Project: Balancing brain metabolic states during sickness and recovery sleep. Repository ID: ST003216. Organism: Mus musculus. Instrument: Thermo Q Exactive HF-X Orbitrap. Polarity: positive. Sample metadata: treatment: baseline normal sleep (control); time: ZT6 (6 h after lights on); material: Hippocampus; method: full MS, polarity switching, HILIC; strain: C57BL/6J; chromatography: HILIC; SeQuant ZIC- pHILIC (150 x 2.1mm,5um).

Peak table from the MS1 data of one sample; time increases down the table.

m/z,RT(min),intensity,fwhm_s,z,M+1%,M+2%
212.0892,17.93,4.1e5,53,-,-,-
352.9220,17.93,3.0e5,33,-,-,-
130.0498,17.95,2.7e6,18,-,-,-
114.0661,17.97,4.2e6,9,-,-,-
415.9304,17.97,2.8e5,138,-,-,-
194.0844,18.00,4.3e6,10,-,-,-
124.0967,18.02,2.3e6,7,-,-,-
464.1424,18.02,3.1e5,196,-,-,-
195.0877,18.08,3.7e5,177,-,-,-
132.1018,18.10,2.0e6,32,-,-,-
354.9387,18.12,1.0e6,138,-,-,-
176.9909,18.12,5.4e5,45,-,-,-
904.7710,18.17,3.6e5,113,-,-,-
239.1387,18.19,2.7e6,130,-,-,-
353.9379,18.19,1.0e6,136,-,-,-
114.0661,18.21,4.5e6,42,-,-,-
369.9612,18.21,8.9e5,140,-,-,-
212.0995,18.27,4.7e5,16,-,-,-
352.9222,18.27,2.9e5,21,-,-,-
194.0843,18.30,4.4e6,10,-,-,-
98.9840,18.30,1.0e6,10,-,-,-
124.0868,18.30,7.3e5,27,-,-,-
149.0232,18.34,6.2e6,11,-,-,-
176.9756,18.34,7.8e5,70,-,-,-
728.8064,18.34,4.7e5,99,-,-,-
176.9530,18.34,4.5e5,15,-,-,-
171.1127,18.36,2.9e6,56,-,-,-
122.0810,18.36,2.5e6,17,-,-,-
118.0861,18.38,6.4e6,38,-,-,-
217.9976,18.38,3.5e6,42,1,2,-
199.9870,18.38,1.1e6,150,-,-,-
176.9508,18.38,3.3e5,16,-,-,-
135.1014,18.42,2.6e6,7,-,-,-
529.9020,18.42,2.9e5,124,-,-,-
704.8620,18.44,2.0e6,125,-,-,-
178.9753,18.44,1.0e6,152,-,-,-
98.9841,18.44,9.7e5,7,-,-,-
880.8258,18.44,6.5e5,121,-,-,-
212.0889,18.44,4.4e5,42,-,-,-
352.9224,18.44,3.2e5,27,-,-,-
104.0705,18.45,4.1e6,6,-,-,-
122.0811,18.49,2.2e6,20,-,-,-
550.8678,18.51,8.9e5,125,1,16,-
536.8842,18.51,4.0e5,116,-,-,-
257.9773,18.53,4.3e5,157,-,-,-
212.1009,18.55,4.9e5,103,-,-,-
352.9473,18.55,3.1e5,69,-,-,-
194.0028,18.55,2.9e5,53,-,-,-
171.1127,18.57,2.5e6,9,-,-,-
104.0705,18.59,3.9e6,6,-,-,-
176.9666,18.59,5.4e5,36,-,-,-
214.0989,18.60,4.5e5,161,-,-,-
130.0498,18.62,3.3e6,8,-,-,-
158.9606,18.62,2.5e6,144,-,-,-
212.0896,18.62,4.9e5,26,-,-,-
171.1127,18.64,2.8e6,32,-,-,-
352.9230,18.64,3.3e5,23,-,-,-
352.9224,18.64,3.1e5,23,-,-,-
118.0861,18.66,6.1e6,33,-,-,-
194.0844,18.66,4.2e6,8,-,-,-
214.0906,18.66,2.7e6,164,-,-,-
124.0869,18.66,6.9e5,9,-,-,-
212.0893,18.66,5.2e5,37,-,-,-
176.0554,18.68,1.7e6,24,-,-,-
136.0215,18.68,1.2e6,20,-,-,-
235.9661,18.70,1.5e6,112,-,-,-
176.9899,18.74,6.2e5,30,-,-,-
176.0553,18.76,1.6e6,15,1,7,-
130.0498,18.77,3.9e6,8,1,5,-
124.0968,18.77,2.4e6,29,-,-,-
98.9841,18.77,1.0e6,26,-,-,-
176.9522,18.77,5.5e5,99,-,-,-
176.9889,18.77,4.4e5,18,-,-,-
392.9144,18.79,3.0e5,107,-,-,-
394.8908,18.81,7.6e5,139,-,-,-
114.0661,18.83,4.2e6,12,-,-,-
122.0810,18.83,2.4e6,12,-,-,-
176.9757,18.83,5.8e5,25,-,-,-
530.9026,18.83,2.9e5,118,-,-,-
376.8926,18.85,1.1e6,96,-,-,-
259.9661,18.85,6.5e5,121,-,-,-
728.8219,18.85,6.0e5,65,-,-,-
176.9675,18.85,4.5e5,16,-,-,-
393.9193,18.85,4.4e5,89,-,-,-
88.2322,18.85,4.3e5,138,-,-,-
88.2330,18.85,3.1e5,137,-,-,-
904.7839,18.85,3.1e5,36,-,-,-
239.1387,18.89,3.0e6,53,-,-,-
217.9976,18.89,2.7e6,19,-,-,-
552.8440,18.89,1.5e6,126,-,-,-
552.8564,18.89,1.3e6,86,-,-,-
374.9044,18.89,4.2e5,129,-,-,-
213.0946,18.89,3.6e5,156,-,-,-
176.9912,18.91,4.3e5,26,-,-,-
130.0498,18.92,4.1e6,12,-,-,-
176.9668,18.92,6.0e5,29,-,-,-
176.9769,18.92,3.8e5,11,-,-,-
212.0885,18.92,3.4e5,8,-,-,-
104.0705,18.98,4.3e6,24,-,-,-
411.9172,18.98,4.0e5,129,-,-,-
136.0617,19.00,2.0e6,180,-,-,-
86.0599,19.00,1.1e6,291,-,-,-
194.0844,19.02,4.3e6,24,-,-,-
148.0603,19.02,5.0e5,92,-,-,-
111.0803,19.02,3.6e5,344,-,-,-
254.9481,19.04,6.1e5,114,-,-,-
574.8384,19.04,3.1e5,76,-,-,-
143.0395,19.06,4.3e5,52,-,-,-
398.8746,19.06,3.2e5,40,-,-,-
114.0661,19.08,4.2e6,31,-,-,-
134.0447,19.08,5.8e5,57,-,-,-
212.0704,19.08,3.9e5,60,-,-,-
119.0395,19.09,4.3e5,42,-,-,-
158.0447,19.09,3.6e5,36,-,-,-
130.0498,19.11,4.4e6,16,-,-,-
176.0553,19.11,1.8e6,16,-,-,-
84.0443,19.11,5.0e5,176,-,-,-
123.0402,19.11,4.4e5,165,-,-,-
236.9377,19.15,4.3e5,112,-,-,-
171.1126,19.17,2.7e6,147,-,-,-
220.9349,19.17,8.0e5,22,-,-,-
396.8984,19.17,4.9e5,20,-,-,-
416.8725,19.17,3.3e5,24,-,-,-
253.9641,19.17,3.3e5,90,-,-,-
276.9301,19.23,6.1e5,22,-,-,-
122.0811,19.25,2.5e6,34,-,-,-
223.0634,19.25,1.1e6,11,-,-,-
201.1483,19.25,4.1e5,10,-,-,-
132.1018,19.27,3.1e6,58,1,5,-
234.1850,19.27,8.7e5,10,1,14,-
304.2477,19.27,4.5e5,14,-,-,-
220.1330,19.27,4.0e5,10,-,-,-
236.9088,19.27,3.7e5,23,-,-,-
383.2169,19.27,3.2e5,14,-,-,-
327.2525,19.28,4.6e6,9,1,16,-
488.3940,19.28,4.5e6,8,1,27,4
228.1956,19.28,1.2e6,11,1,13,-
161.0960,19.28,7.8e5,14,1,13,-
419.3149,19.28,4.9e5,11,1,30,-
680.4791,19.28,4.8e5,8,1,36,-
275.1750,19.28,4.3e5,10,-,-,-
537.3546,19.28,3.1e5,9,-,-,-
447.3462,19.28,3.0e5,11,-,-,-
355.2838,19.30,4.7e6,10,1,20,-
544.4566,19.30,4.3e6,10,1,32,7
663.4528,19.30,1.5e6,9,1,52,13
383.3150,19.30,1.1e6,13,1,26,-
247.1803,19.34,1.5e6,11,1,13,-
233.1898,19.34,1.4e6,11,1,13,-
572.4878,19.34,9.9e5,11,1,35,8
224.2007,19.34,7.7e5,11,1,13,-
250.1799,19.34,6.0e5,11,-,-,-
191.0855,19.34,5.7e5,10,1,18,-
228.2320,19.34,5.7e5,10,-,-,-
282.2787,19.34,3.8e5,10,-,-,-
172.1695,19.34,3.4e5,11,-,-,-
310.3100,19.34,3.3e5,11,-,-,-
210.1852,19.34,3.1e5,11,-,-,-
236.0737,19.34,3.1e5,10,-,-,-
647.4579,19.36,1.4e6,10,1,48,11
249.1958,19.36,4.8e5,11,-,-,-
284.2943,19.36,4.2e5,28,1,19,-
200.2008,19.36,3.8e5,10,-,-,-
219.0472,19.36,3.3e5,11,-,-,-
222.1851,19.36,3.1e5,10,-,-,-
186.1852,19.36,3.1e5,10,-,-,-
250.9875,19.38,9.5e5,9,-,-,-
268.0140,19.38,3.0e5,11,-,-,-
144.9821,19.40,2.0e6,24,-,-,-
146.9803,19.40,8.8e5,21,-,-,-
122.0963,19.40,5.3e5,13,-,-,-
104.0705,19.44,2.7e6,7,-,-,-
195.1127,19.48,4.1e5,14,-,-,-
124.0869,19.49,2.2e6,19,-,-,-
194.0844,19.49,2.2e6,8,-,-,-
88.0756,19.51,5.8e6,16,-,-,-
128.1069,19.53,5.0e6,18,-,-,-
202.1799,19.61,5.1e5,55,-,-,-
128.1068,19.65,4.8e6,12,-,-,-
88.0756,19.71,5.9e6,12,-,-,-
114.0661,19.72,4.1e6,14,-,-,-
98.0712,19.80,3.1e5,5,-,-,-
903.8188,19.82,8.1e5,35,1,32,14
902.8155,19.88,1.2e6,38,-,-,-
98.0712,19.88,6.6e5,5,-,-,-
101.0709,19.88,3.4e5,5,-,-,-
110.0712,19.88,3.3e5,6,-,-,-
112.0868,19.88,3.1e5,5,-,-,-
876.8000,19.90,3.1e5,39,1,73,-
88.0756,19.95,5.9e6,18,-,-,-
98.0712,19.95,3.8e5,5,-,-,-
124.0869,19.99,3.8e6,30,-,-,-
194.0844,19.99,1.7e6,28,-,-,-
128.1069,20.01,4.6e6,17,-,-,-
114.0661,20.03,4.5e6,18,-,-,-
88.0756,20.07,6.0e6,15,-,-,-
124.0869,20.07,4.1e6,7,-,-,-
128.1069,20.19,5.1e6,6,-,-,-
114.0662,20.19,4.9e6,9,-,-,-
114.0662,20.22,5.2e6,13,-,-,-
128.1069,20.26,5.6e6,8,-,-,-
194.0844,20.40,1.3e6,46,-,-,-
114.0662,20.45,5.3e6,15,-,-,-
135.1014,20.61,2.8e6,103,-,-,-
85.0759,20.63,1.0e6,5,-,-,-
112.0868,20.72,5.4e5,5,-,-,-
98.0712,20.80,9.9e5,5,-,-,-
112.0868,20.80,7.5e5,5,-,-,-
85.0759,20.80,6.5e5,5,-,-,-
110.0712,20.80,5.7e5,5,-,-,-
122.0712,20.80,4.8e5,5,-,-,-
97.0760,20.80,4.4e5,5,-,-,-
88.0756,20.82,6.4e6,8,-,-,-
88.0755,20.95,5.6e6,7,-,-,-
114.0661,20.95,5.5e6,40,-,-,-
85.0760,21.14,1.4e6,5,-,-,-
103.0865,21.14,5.3e5,7,-,-,-
194.0844,21.24,1.4e6,10,-,-,-
112.0868,21.28,9.9e5,5,-,-,-
110.0712,21.28,6.9e5,5,-,-,-
85.0759,21.28,5.9e5,5,-,-,-
97.0759,21.28,5.2e5,5,-,-,-
163.0977,21.28,3.2e5,9,-,-,-
239.1387,21.32,4.9e6,84,-,-,-
85.0759,21.43,3.0e6,5,-,-,-
83.0603,21.43,1.9e6,49,-,-,-
103.0864,21.43,1.2e6,9,-,-,-
119.0814,21.43,7.8e5,11,-,-,-
76.0392,21.43,4.0e5,6,-,-,-
88.0756,21.47,6.2e6,3,-,-,-
149.0232,21.49,5.7e6,83,-,-,-
114.0661,21.49,4.6e6,11,-,-,-
104.0705,21.49,2.4e6,84,-,-,-
194.0844,21.54,1.5e6,16,-,-,-
112.0868,21.54,9.5e5,7,-,-,-
110.0712,21.54,8.8e5,6,-,-,-
122.0711,21.54,6.6e5,6,-,-,-
97.0759,21.54,5.9e5,6,-,-,-
151.0977,21.54,5.1e5,11,-,-,-
111.0915,21.54,3.9e5,6,-,-,-
137.0821,21.54,3.5e5,6,-,-,-
136.0868,21.54,3.4e5,6,-,-,-
103.0865,21.58,8.8e5,9,-,-,-
76.0392,21.58,3.4e5,6,-,-,-
114.0661,21.60,4.9e6,45,-,-,-
194.0844,21.64,1.6e6,9,-,-,-
98.0712,21.66,3.4e6,5,-,-,-
101.0708,21.66,2.0e6,28,-,-,-
73.0760,21.66,1.8e6,5,-,-,-
140.0818,21.66,1.8e6,5,-,-,-
112.0868,21.66,1.7e6,5,-,-,-
84.0556,21.66,1.2e6,5,-,-,-
137.0821,21.66,1.2e6,6,-,-,-
113.0709,21.66,9.5e5,5,-,-,-
110.0712,21.66,8.9e5,5,-,-,-
123.0664,21.66,8.6e5,6,-,-,-
179.0927,21.66,8.1e5,6,-,-,-
122.0712,21.66,6.6e5,5,-,-,-
97.0760,21.66,6.4e5,5,-,-,-
156.0767,21.66,6.0e5,5,-,-,-
126.0661,21.66,5.7e5,5,-,-,-
136.0869,21.66,5.6e5,5,-,-,-
152.0818,21.66,5.5e5,7,-,-,-
117.0658,21.66,4.9e5,5,-,-,-
128.0818,21.66,4.8e5,6,-,-,-
154.0974,21.66,4.5e5,7,-,-,-
125.0820,21.66,4.4e5,5,-,-,-
138.0661,21.66,4.2e5,5,-,-,-
163.0977,21.66,3.9e5,8,-,-,-
87.0552,21.66,3.4e5,5,-,-,-
167.0926,21.66,3.3e5,6,-,-,-
149.0821,21.66,3.0e5,10,-,-,-
191.0925,21.66,2.9e5,5,-,-,-
85.0760,21.77,1.7e6,3,-,-,-
110.0712,21.77,5.9e5,5,-,-,-
103.0865,21.77,5.6e5,7,-,-,-
76.0393,21.77,3.3e5,6,-,-,-
194.0845,21.79,1.6e6,6,-,-,-
112.0869,21.79,6.6e5,6,-,-,-
85.0759,21.89,7.7e5,5,-,-,-
85.0759,22.02,2.4e6,5,-,-,-
194.0844,22.02,1.8e6,13,-,-,-
103.0865,22.02,4.6e5,7,-,-,-
76.0392,22.02,2.9e5,5,-,-,-
98.0712,22.16,1.5e6,5,-,-,-
85.0759,22.16,1.3e6,5,-,-,-
112.0868,22.16,1.1e6,5,-,-,-
110.0712,22.16,7.7e5,5,-,-,-
122.0712,22.16,5.9e5,5,-,-,-
97.0760,22.16,5.4e5,5,-,-,-
103.0865,22.16,3.6e5,5,-,-,-
137.0821,22.16,3.4e5,5,-,-,-
136.0868,22.16,3.3e5,5,-,-,-
239.1387,22.27,5.1e6,49,-,-,-
104.0705,22.27,3.0e6,52,-,-,-
217.1069,22.44,2.4e6,166,-,-,-
194.0845,22.44,2.0e6,13,-,-,-
194.0845,22.79,2.4e6,17,-,-,-
112.0869,22.82,1.4e6,5,-,-,-
85.0760,22.82,1.1e6,5,-,-,-
110.0713,22.82,9.1e5,5,-,-,-
122.0712,22.82,6.2e5,5,-,-,-
136.0869,22.82,3.4e5,7,-,-,-
163.0978,22.82,3.3e5,8,-,-,-
194.0845,22.86,2.4e6,6,-,-,-
114.0662,22.88,4.7e6,44,-,-,-
98.0713,22.88,2.2e6,5,-,-,-
73.0760,22.88,1.7e6,5,-,-,-
140.0818,22.88,8.1e5,8,-,-,-
137.0822,22.88,5.1e5,5,-,-,-
179.0927,22.88,4.1e5,11,-,-,-
117.0658,22.88,3.6e5,6,-,-,-
165.0771,22.88,3.6e5,5,-,-,-
123.0665,22.88,3.5e5,9,-,-,-
156.0768,22.88,3.3e5,5,-,-,-
152.0818,22.88,2.9e5,5,-,-,-
239.1388,22.90,4.9e6,25,-,-,-
130.1590,22.92,1.9e6,76,-,-,-
85.0759,23.03,1.6e6,3,-,-,-
103.0865,23.03,4.5e5,6,-,-,-
239.1387,23.05,5.1e6,71,-,-,-
98.0712,23.13,1.5e6,5,-,-,-
112.0869,23.13,1.4e6,5,-,-,-
85.0760,23.13,1.4e6,5,-,-,-
110.0712,23.13,9.6e5,5,-,-,-
122.0712,23.13,7.5e5,5,-,-,-
126.1025,23.13,7.4e5,9,-,-,-
97.0760,23.13,7.4e5,5,-,-,-
111.0916,23.13,5.4e5,8,-,-,-
136.0869,23.13,4.4e5,5,-,-,-
163.0977,23.13,4.1e5,9,-,-,-
137.0821,23.13,3.8e5,5,-,-,-
149.0821,23.13,3.0e5,6,-,-,-
171.1127,23.15,4.0e6,101,-,-,-
194.0844,23.15,2.5e6,7,-,-,-
114.0661,23.17,4.3e6,29,-,-,-
118.0861,23.19,1.4e6,13,-,-,-
85.0759,23.20,1.8e6,5,-,-,-
103.0865,23.20,6.0e5,8,-,-,-
194.0843,23.38,2.7e6,14,-,-,-
118.0861,23.38,1.8e6,8,-,-,-
85.0759,23.43,2.2e6,3,-,-,-
110.0712,23.43,8.0e5,6,-,-,-
84.0555,23.43,7.5e5,7,-,-,-
122.0711,23.43,5.7e5,6,-,-,-
103.0865,23.43,5.6e5,7,-,-,-
125.0820,23.43,3.4e5,8,-,-,-
101.0345,23.43,3.1e5,6,-,-,-
76.0392,23.43,3.1e5,5,-,-,-
98.0712,23.45,1.5e6,7,-,-,-
140.0817,23.45,9.0e5,7,-,-,-
112.0868,23.45,8.0e5,7,-,-,-
137.0821,23.45,4.9e5,8,-,-,-
97.0759,23.45,3.7e5,7,-,-,-
149.0821,23.45,2.9e5,7,-,-,-
179.0926,23.47,5.1e5,6,-,-,-
165.0770,23.47,3.4e5,9,-,-,-
193.1585,23.53,4.7e5,9,-,-,-
207.1741,23.53,3.0e5,8,-,-,-
111.0803,23.57,2.9e5,29,-,-,-
104.0705,23.59,4.3e6,71,-,-,-
118.0861,23.59,1.7e6,13,-,-,-
171.1126,23.61,4.6e6,51,-,-,-
194.0844,23.61,3.1e6,14,-,-,-
85.0759,23.61,1.4e6,5,-,-,-
112.0868,23.61,9.2e5,5,-,-,-
110.0712,23.61,8.8e5,5,-,-,-
122.0712,23.61,5.8e5,5,-,-,-
103.0865,23.61,4.8e5,7,-,-,-
104.0705,23.72,4.0e6,8,-,-,-
114.0661,23.74,4.0e6,35,-,-,-
130.1589,23.76,2.2e6,71,-,-,-
179.0926,23.76,2.9e5,5,-,-,-
85.0759,23.87,1.8e6,5,-,-,-
112.0868,23.87,6.6e5,5,-,-,-
103.0865,23.87,4.7e5,6,-,-,-
217.1068,23.89,2.3e6,86,-,-,-
152.1280,23.95,5.0e6,48,-,-,-
102.0913,23.95,1.7e6,15,1,5,-
193.1586,23.95,5.0e5,15,-,-,-
104.0705,24.00,4.4e6,22,-,-,-
194.0844,24.00,3.3e6,30,-,-,-
85.0760,24.00,1.8e6,5,-,-,-
98.0712,24.00,1.2e6,5,-,-,-
103.0865,24.00,4.6e5,6,-,-,-
122.0712,24.00,4.1e5,8,-,-,-
118.0861,24.06,2.5e6,30,-,-,-
104.0705,24.16,4.5e6,11,-,-,-
114.0661,24.16,3.8e6,11,-,-,-
239.1387,24.18,4.8e6,45,-,-,-
118.0861,24.18,3.2e6,10,-,-,-
85.0759,24.18,1.8e6,5,-,-,-
103.0865,24.18,5.3e5,5,-,-,-
86.0599,24.23,9.7e5,37,-,-,-
194.0844,24.35,3.5e6,11,-,-,-
190.1072,24.35,1.5e6,101,-,-,-
85.0759,24.42,2.7e6,5,-,-,-
112.0868,24.42,9.0e5,5,-,-,-
103.0865,24.42,7.6e5,7,-,-,-
97.0759,24.42,5.4e5,9,-,-,-
